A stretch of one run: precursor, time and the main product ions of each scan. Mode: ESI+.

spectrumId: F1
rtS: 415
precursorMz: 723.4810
mz_values: [530.7141, 377.2582, 377.2093, 376.2502, 375.2388, 374.2415, 373.2332, 373.1683, 331.1898]
intensity_values: [7, 8, 6, 9, 5, 36, 100, 9, 10]

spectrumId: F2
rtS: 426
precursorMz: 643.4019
mz_values: [361.1865, 360.1892, 359.1895, 343.1769, 342.1817, 341.1775, 325.1968, 201.0390, 189.0142]
intensity_values: [2, 6, 19, 5, 26, 100, 9, 4, 2]

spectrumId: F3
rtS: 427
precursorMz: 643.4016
mz_values: [641.3790, 360.1888, 359.1875, 343.1851, 342.1799, 341.3008, 341.1778, 341.1234, 326.1992, 325.2032]
intensity_values: [3, 5, 24, 5, 22, 3, 100, 6, 4, 4]

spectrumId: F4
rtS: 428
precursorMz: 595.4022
mz_values: [353.1994, 337.1946, 336.1924, 335.1891, 321.1704, 319.1833, 318.1814, 317.1774, 301.1985]
intensity_values: [3, 3, 23, 100, 3, 3, 13, 74, 7]

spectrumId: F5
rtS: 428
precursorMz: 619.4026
mz_values: [617.3757, 539.9988, 393.9747, 359.1917, 347.1918, 342.1817, 341.1777, 335.1881, 323.1962, 317.1751]
intensity_values: [6, 10, 6, 15, 6, 28, 100, 9, 6, 9]

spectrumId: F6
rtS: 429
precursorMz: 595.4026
mz_values: [353.1958, 337.1909, 336.1909, 335.1886, 319.1841, 318.1816, 318.1350, 317.1777, 301.2008]
intensity_values: [2, 4, 20, 100, 2, 16, 2, 69, 4]

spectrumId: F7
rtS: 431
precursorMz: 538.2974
mz_values: [538.2966, 310.1671, 289.2211, 196.0928, 154.1243]
intensity_values: [100, 21, 5, 12, 8]

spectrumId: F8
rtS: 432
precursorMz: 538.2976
mz_values: [538.2982, 410.2253, 365.1927, 337.1692, 311.1658, 310.1610, 197.0934, 196.0931, 147.0453]
intensity_values: [100, 5, 14, 7, 6, 19, 9, 17, 8]

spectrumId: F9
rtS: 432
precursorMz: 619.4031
mz_values: [360.1938, 343.2278, 342.1801, 341.1765, 339.1730, 335.1928, 326.1995, 323.1947, 187.0291, 94.0739]
intensity_values: [9, 8, 44, 100, 9, 6, 10, 9, 8, 8]

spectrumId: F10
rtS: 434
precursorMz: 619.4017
mz_values: [617.3892, 455.1842, 359.1884, 345.1808, 342.1802, 341.1755, 335.2504, 335.1907, 281.1114, 234.0497]
intensity_values: [8, 7, 16, 10, 9, 100, 8, 7, 12, 8]

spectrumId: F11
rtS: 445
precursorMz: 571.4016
mz_values: [353.1920, 336.1904, 335.1886, 319.1832, 318.1815, 317.2967, 317.1775, 302.1990, 301.2018, 165.0945]
intensity_values: [5, 23, 100, 12, 21, 5, 69, 5, 4, 7]

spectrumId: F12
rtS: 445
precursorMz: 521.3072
mz_values: [521.3050, 519.2898, 461.2848, 402.2821, 329.2031, 211.1436, 161.1276, 149.1318, 129.0695]
intensity_values: [100, 12, 12, 7, 6, 8, 9, 8, 8]

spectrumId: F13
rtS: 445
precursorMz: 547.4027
mz_values: [547.4019, 331.2076, 330.2039, 329.1989, 319.0604, 314.2177, 312.1904, 311.1884, 293.1785, 189.0471]
intensity_values: [24, 9, 27, 63, 7, 7, 13, 100, 34, 8]

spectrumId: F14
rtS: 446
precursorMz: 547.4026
mz_values: [547.3987, 330.1998, 329.1992, 312.1923, 311.3329, 311.1888, 295.1902, 293.1776, 184.0696, 145.0190]
intensity_values: [19, 17, 100, 26, 6, 100, 7, 35, 8, 8]

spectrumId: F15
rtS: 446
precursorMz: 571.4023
mz_values: [339.1704, 337.1901, 336.1895, 335.1893, 319.2137, 319.1846, 318.1844, 317.1765, 299.1963, 294.1267]
intensity_values: [7, 12, 19, 100, 7, 8, 23, 84, 7, 7]

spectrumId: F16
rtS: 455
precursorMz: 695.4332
mz_values: [387.2232, 385.1982, 369.1916, 368.1969, 367.1919, 361.2702, 360.2551, 359.2519, 357.2383, 225.0945]
intensity_values: [8, 5, 7, 27, 100, 9, 5, 27, 12, 5]

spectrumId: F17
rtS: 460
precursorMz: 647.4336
mz_values: [381.2436, 363.2072, 362.2079, 362.1699, 361.2028, 344.2004, 343.1926, 327.2161, 169.0139, 153.0876]
intensity_values: [5, 6, 28, 6, 59, 19, 100, 13, 6, 7]

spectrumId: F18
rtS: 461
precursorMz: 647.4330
mz_values: [647.4315, 407.2205, 362.2070, 361.2039, 346.2302, 344.1971, 343.1932, 213.0549]
intensity_values: [6, 7, 14, 54, 9, 40, 100, 7]

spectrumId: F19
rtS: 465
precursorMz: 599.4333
mz_values: [599.4358, 356.2160, 355.2146, 339.2128, 338.2095, 337.2045, 322.2303, 320.1947, 319.1926, 303.2146]
intensity_values: [11, 11, 43, 12, 19, 100, 4, 7, 27, 4]

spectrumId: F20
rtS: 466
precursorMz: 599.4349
mz_values: [599.4355, 356.2167, 355.2129, 339.2420, 339.2023, 338.2071, 337.2044, 321.2274, 319.1935, 319.1289]
intensity_values: [13, 7, 41, 7, 8, 12, 100, 7, 33, 6]

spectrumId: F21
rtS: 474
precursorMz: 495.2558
mz_values: [495.2546, 366.2003, 365.1899, 351.1789, 338.1593, 337.1614, 304.2814, 251.1238, 119.0858, 93.0722]
intensity_values: [100, 3, 7, 2, 4, 16, 2, 2, 2, 2]

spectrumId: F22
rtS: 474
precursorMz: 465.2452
mz_values: [465.2451, 462.2969]
intensity_values: [100, 6]

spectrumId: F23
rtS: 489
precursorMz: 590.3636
mz_values: [590.3623, 565.2870, 564.2357, 534.2572, 533.2542, 505.2230, 461.2317, 460.2354, 431.1864, 277.0727]
intensity_values: [24, 18, 13, 13, 100, 18, 27, 29, 23, 14]

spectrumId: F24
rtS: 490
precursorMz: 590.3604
mz_values: [546.2469, 534.2584, 533.3273, 533.2512, 505.2238, 459.2191, 447.2087, 446.2463, 434.2419, 249.1879]
intensity_values: [15, 15, 23, 100, 42, 19, 24, 20, 19, 18]

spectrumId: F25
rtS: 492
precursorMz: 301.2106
mz_values: [301.2115, 277.2615, 276.2583, 275.2557, 259.2507, 258.2516, 257.2445, 240.2336, 110.1042]
intensity_values: [100, 8, 8, 10, 10, 18, 11, 5, 7]

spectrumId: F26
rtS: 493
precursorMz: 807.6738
mz_values: [570.4490, 569.4432, 552.4446, 551.4326, 349.2266, 332.2187, 331.2155, 313.2032, 295.1966, 184.0738]
intensity_values: [14, 16, 12, 28, 23, 21, 100, 19, 13, 16]

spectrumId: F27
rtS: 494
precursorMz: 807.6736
mz_values: [552.4433, 551.4337, 350.2215, 349.2202, 332.2142, 331.2137, 313.2769, 313.2042, 295.1891, 184.0710]
intensity_values: [10, 23, 9, 13, 19, 100, 9, 24, 12, 27]

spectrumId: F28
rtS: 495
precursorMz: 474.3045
mz_values: [457.2771, 414.2749, 413.2683, 311.1856, 212.1332, 211.1318, 208.2110, 98.0694, 97.0639]
intensity_values: [7, 6, 8, 34, 20, 100, 8, 10, 32]

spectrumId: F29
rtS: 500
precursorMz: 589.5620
mz_values: [565.2994, 534.2451, 533.2492, 518.2363, 461.2335, 460.2201, 308.2828, 307.2790, 306.2760, 275.1698]
intensity_values: [2, 2, 16, 2, 5, 4, 3, 19, 100, 2]

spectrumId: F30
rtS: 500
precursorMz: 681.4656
mz_values: [681.4592, 679.4376, 375.2559, 353.2950, 352.2864, 351.2838, 284.2890, 225.0648]
intensity_values: [9, 5, 7, 9, 27, 100, 10, 6]

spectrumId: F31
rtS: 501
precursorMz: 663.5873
mz_values: [477.2968, 377.3045, 352.2914, 351.2867, 336.2944, 335.2915, 303.2650, 294.2896, 165.1265, 145.0767]
intensity_values: [5, 9, 17, 53, 21, 100, 12, 5, 5, 6]

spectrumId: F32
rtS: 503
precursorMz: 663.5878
mz_values: [353.2963, 352.2885, 352.2427, 351.2851, 336.2956, 335.2923, 333.2727, 331.2588, 168.9915, 113.0788]
intensity_values: [10, 14, 8, 63, 20, 100, 9, 8, 6, 6]

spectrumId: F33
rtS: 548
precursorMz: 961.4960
mz_values: [961.4951, 731.3643, 730.3679, 729.3675, 728.3470, 594.2789, 593.2755, 592.2664, 533.2475, 520.2489]
intensity_values: [100, 19, 38, 54, 21, 23, 37, 25, 17, 25]

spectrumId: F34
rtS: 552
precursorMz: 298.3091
mz_values: [298.3102, 298.2771]
intensity_values: [100, 15]

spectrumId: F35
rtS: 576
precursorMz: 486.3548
mz_values: [486.3541, 374.2250, 319.2846, 262.1059]
intensity_values: [100, 13, 6, 6]

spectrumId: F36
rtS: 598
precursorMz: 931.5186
mz_values: [931.5200, 929.5073, 731.3624, 730.3680, 729.3634, 593.2732, 592.2687, 534.2505, 533.2538, 520.2474]
intensity_values: [77, 35, 23, 38, 91, 100, 58, 24, 50, 32]

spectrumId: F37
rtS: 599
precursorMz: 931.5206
mz_values: [931.5239, 929.5079, 730.3659, 729.3649, 594.2801, 593.2740, 592.2639, 534.2599, 533.2527, 520.2466]
intensity_values: [82, 34, 47, 100, 21, 70, 41, 12, 37, 21]

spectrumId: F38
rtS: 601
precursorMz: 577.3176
mz_values: [577.3170, 537.2756, 536.2736, 535.2708, 508.2777, 507.2755, 506.2295, 461.2327, 447.2178, 435.2522]
intensity_values: [100, 6, 24, 78, 6, 16, 3, 4, 9, 7]

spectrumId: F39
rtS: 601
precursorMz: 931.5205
mz_values: [931.5181, 929.5088, 730.3654, 729.3630, 594.2747, 593.2741, 592.2675, 533.2558, 521.2518, 520.2407]
intensity_values: [100, 56, 31, 78, 39, 70, 57, 32, 30, 26]

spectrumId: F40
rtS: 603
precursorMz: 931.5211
mz_values: [931.5209, 594.2797, 593.2747, 592.2676, 548.2767, 521.2501, 520.2455, 519.2360, 492.2508, 471.2373]
intensity_values: [100, 26, 54, 29, 44, 34, 90, 33, 37, 28]

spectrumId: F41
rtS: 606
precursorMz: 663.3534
mz_values: [663.3538, 621.3038, 579.3243, 578.3214, 577.3168, 576.2990, 575.2997, 536.2725, 535.2689, 534.2579]
intensity_values: [100, 12, 8, 31, 82, 8, 11, 29, 81, 7]

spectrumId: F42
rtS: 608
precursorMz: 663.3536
mz_values: [663.3538, 579.3181, 578.3196, 577.3164, 576.3073, 575.2986, 536.2732, 535.2701, 533.2498, 489.2695]
intensity_values: [100, 11, 36, 94, 11, 18, 41, 94, 10, 11]

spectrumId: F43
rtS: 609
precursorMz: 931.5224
mz_values: [931.5193, 929.4995, 730.3690, 729.3657, 594.2797, 593.2744, 592.2665, 548.2814, 533.2514, 520.2446]
intensity_values: [84, 26, 23, 40, 50, 100, 57, 22, 48, 49]

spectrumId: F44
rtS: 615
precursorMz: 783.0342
mz_values: [783.0423, 781.0723, 780.5839, 780.5076, 726.4960, 232.1648, 204.1325, 203.1311, 184.0725, 159.1364]
intensity_values: [17, 12, 10, 9, 9, 9, 14, 15, 100, 9]

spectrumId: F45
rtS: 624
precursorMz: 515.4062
mz_values: [515.4058, 471.4124, 238.1105, 237.1092, 199.1195, 195.1337, 194.1254, 193.1933, 193.1183]
intensity_values: [100, 7, 13, 75, 4, 4, 15, 6, 97]

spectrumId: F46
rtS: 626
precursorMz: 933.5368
mz_values: [933.5357, 635.2822, 606.2864, 593.2742, 548.2789, 521.2486, 520.2460, 519.2377, 492.2489, 460.2239]
intensity_values: [100, 22, 32, 19, 22, 23, 57, 24, 20, 21]

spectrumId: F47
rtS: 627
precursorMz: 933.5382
mz_values: [933.5370, 607.2891, 606.2836, 548.2767, 521.2502, 520.2459, 519.2373, 492.2517, 461.2291, 460.2235]
intensity_values: [100, 21, 49, 17, 22, 66, 27, 22, 19, 24]

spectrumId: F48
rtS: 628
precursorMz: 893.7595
mz_values: [430.3763, 429.3716, 411.3606, 303.2301, 233.1541, 205.1199, 177.0892, 165.0903, 163.1090, 149.0995]
intensity_values: [32, 100, 5, 5, 5, 12, 6, 32, 10, 7]

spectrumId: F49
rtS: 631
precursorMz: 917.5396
mz_values: [917.5410, 887.5231, 886.5198, 885.5143, 595.2751, 594.2739, 593.2718, 521.2494, 520.2448, 519.2373]
intensity_values: [100, 16, 38, 64, 16, 22, 31, 16, 15, 19]

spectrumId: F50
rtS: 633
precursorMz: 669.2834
mz_values: [669.2831, 629.2336, 628.2371, 627.2347, 611.2571, 610.2605, 609.2578, 569.2136, 568.2183, 567.2160]
intensity_values: [100, 13, 17, 43, 9, 9, 28, 14, 15, 41]

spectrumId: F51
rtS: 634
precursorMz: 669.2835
mz_values: [669.2802, 629.2350, 628.2375, 627.2329, 610.2612, 609.2606, 569.2195, 568.2139, 567.2136, 531.2375]
intensity_values: [100, 17, 26, 37, 18, 21, 21, 17, 47, 13]

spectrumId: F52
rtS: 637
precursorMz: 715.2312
mz_values: [715.2278, 713.2286, 673.1866, 671.1849, 655.2094, 653.2045, 634.3111, 613.1620, 611.1661, 519.2359]
intensity_values: [100, 69, 30, 40, 24, 23, 20, 36, 33, 18]

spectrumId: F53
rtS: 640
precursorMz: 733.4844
mz_values: [733.4829, 731.5228, 730.5179, 561.3403, 297.0965, 279.0898, 239.0928, 235.0971, 207.1021, 195.1033]
intensity_values: [100, 15, 13, 15, 19, 36, 14, 15, 15, 20]

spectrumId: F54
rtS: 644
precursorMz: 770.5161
mz_values: [770.5157, 768.6160, 544.3896, 412.3025, 411.3064, 410.3025, 383.2033, 195.0062, 184.0737, 100.1097]
intensity_values: [100, 7, 6, 7, 12, 26, 17, 5, 27, 8]

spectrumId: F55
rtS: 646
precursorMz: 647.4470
mz_values: [647.4478, 645.5029, 536.3307, 535.3214, 475.2974, 424.2017, 423.1950, 213.0755, 211.0614, 207.0959]
intensity_values: [100, 10, 9, 25, 8, 10, 8, 15, 7, 9]

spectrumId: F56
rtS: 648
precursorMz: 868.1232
mz_values: [868.1235, 594.2800, 593.4279, 593.2753, 592.2686, 533.2495, 261.1649, 203.1285, 177.1150, 176.1373]
intensity_values: [13, 26, 9, 100, 27, 26, 11, 19, 10, 9]

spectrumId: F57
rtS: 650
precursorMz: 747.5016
mz_values: [747.4982, 745.5429, 744.5444, 635.3745, 575.3611, 269.0979, 252.0956, 251.0914, 205.0857, 177.0900]
intensity_values: [82, 21, 26, 20, 30, 35, 29, 100, 32, 17]

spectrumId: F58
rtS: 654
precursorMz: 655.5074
mz_values: [624.4865, 623.4833, 485.3894, 467.3340, 359.2018, 283.1507, 225.0742, 208.1024, 207.0987, 177.0870]
intensity_values: [24, 46, 15, 18, 26, 64, 20, 18, 58, 100]

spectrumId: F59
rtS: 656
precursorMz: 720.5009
mz_values: [720.4991, 592.4205, 492.3622, 383.2018, 365.1880, 361.2882, 360.2848, 207.1749, 173.1286, 161.1144]
intensity_values: [100, 4, 9, 12, 7, 13, 14, 7, 5, 6]

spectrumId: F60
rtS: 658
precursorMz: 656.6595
mz_values: [546.5085, 467.4473, 355.2962, 243.1431, 226.1321, 225.1286, 207.1142, 189.0984, 179.1130, 161.0970]
intensity_values: [17, 29, 26, 22, 18, 100, 39, 24, 32, 30]

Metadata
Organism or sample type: Alcyonacea (coral)
Acquired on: maXis 4G
Preparation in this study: Extracts analysed on a maXis 4G Q-TOF mass spectrometer.
This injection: method: maXis 4G, LC-MS/MS; material: coral extract
Study: SIO coral
Keywords: coral
